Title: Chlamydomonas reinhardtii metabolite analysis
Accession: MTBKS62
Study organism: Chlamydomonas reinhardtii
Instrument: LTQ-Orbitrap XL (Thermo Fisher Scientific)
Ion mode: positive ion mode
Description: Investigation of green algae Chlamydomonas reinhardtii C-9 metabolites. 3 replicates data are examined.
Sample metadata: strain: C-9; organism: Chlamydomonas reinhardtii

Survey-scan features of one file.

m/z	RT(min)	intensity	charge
415.9497	1.99	1.1e5	-
810.3440	1.99	1.1e5	2
850.3848	1.99	1.1e5	1
609.2563	1.99	1.0e5	-
1088.5473	1.99	1.0e5	-
1255.5311	1.99	9.8e4	-
736.3811	1.99	9.7e4	1
587.3035	1.99	8.8e4	-
813.4190	1.99	8.5e4	-
1087.5444	1.99	7.9e4	3
1123.7195	1.99	7.6e4	1
1448.7837	1.99	7.0e4	-
1452.8121	1.99	6.7e4	1
920.4917	1.99	6.5e4	-
864.3631	1.99	6.4e4	-
889.8952	1.99	6.0e4	-
839.3900	1.99	5.8e4	-
810.3117	1.99	5.8e4	2
1290.6369	1.99	5.7e4	-
308.0104	1.99	5.7e4	-
810.5028	1.99	5.5e4	3
235.1852	1.99	5.4e4	-
609.2460	1.99	5.3e4	-
996.4589	1.99	5.1e4	-
608.2733	1.99	5.0e4	-
609.3215	1.99	5.0e4	-
609.2362	1.99	4.8e4	-
608.2667	1.99	4.7e4	-
590.6266	1.99	4.7e4	-
823.9116	1.99	4.6e4	-
811.0165	1.99	4.2e4	-
881.3820	1.99	4.0e4	-
587.6372	1.99	4.0e4	-
1088.8811	1.99	4.0e4	-
235.1747	1.99	3.9e4	-
310.9951	1.99	3.7e4	-
875.9480	1.99	3.7e4	-
939.8746	1.99	3.7e4	2
1225.5802	1.99	3.7e4	1
921.1604	1.99	3.5e4	-
817.4220	1.99	3.5e4	2
309.9808	1.99	3.4e4	-
811.3634	1.99	3.4e4	-
198.7512	1.99	3.3e4	-
456.2386	1.99	3.2e4	-
258.1657	1.99	3.2e4	-
535.9387	1.99	3.2e4	-
1136.5339	1.99	3.1e4	1
680.3191	1.99	3.1e4	-
932.3845	1.99	3.0e4	-
411.9538	2.02	1.5e5	-
411.1919	2.02	7.1e4	-
802.9021	2.02	6.3e4	2
412.2041	2.02	6.0e4	-
554.5926	2.02	5.2e4	-
416.1982	2.02	5.1e4	-
826.4094	2.02	4.8e4	2
781.8760	2.02	4.4e4	-
406.9463	2.02	4.1e4	-
810.5222	2.02	4.1e4	3
420.9404	2.02	4.0e4	-
574.3365	2.02	3.7e4	-
635.2959	2.02	3.6e4	-
582.7990	2.02	3.5e4	-
466.8795	2.02	3.4e4	-
270.9510	2.02	2.9e4	-
563.3398	2.06	1.2e5	-
1196.9213	2.06	3.9e4	3
863.8645	2.06	3.5e4	-
811.4570	2.10	8.2e4	-
309.9898	2.10	6.5e4	-
307.9935	2.10	6.4e4	-
567.5872	2.10	4.1e4	-
549.6035	2.10	3.4e4	-
816.1573	2.14	4.2e4	-
856.9241	2.14	3.2e4	-
843.3866	2.14	3.1e4	-
558.9270	2.14	2.9e4	-
642.2735	2.21	3.4e4	-
920.1575	2.28	3.2e4	-
567.2534	2.28	3.1e4	-
424.9349	2.32	4.5e4	-
867.9375	2.32	3.6e4	-
456.8790	2.32	3.4e4	-
451.8876	2.32	3.3e4	-
802.4009	2.32	3.2e4	-
810.3795	2.35	1.7e5	-
820.4027	2.35	8.6e4	-
1447.1136	2.35	8.3e4	-
310.0068	2.35	6.6e4	-
1197.5891	2.35	6.3e4	-
312.0039	2.35	5.0e4	-
411.4426	2.35	5.0e4	-
498.9135	2.35	4.0e4	-
1025.4328	2.35	3.9e4	-
889.8651	2.35	3.8e4	-
594.2552	2.35	3.5e4	-
1283.3096	2.35	3.3e4	-
821.3736	2.35	3.1e4	-
894.4456	2.35	3.0e4	-
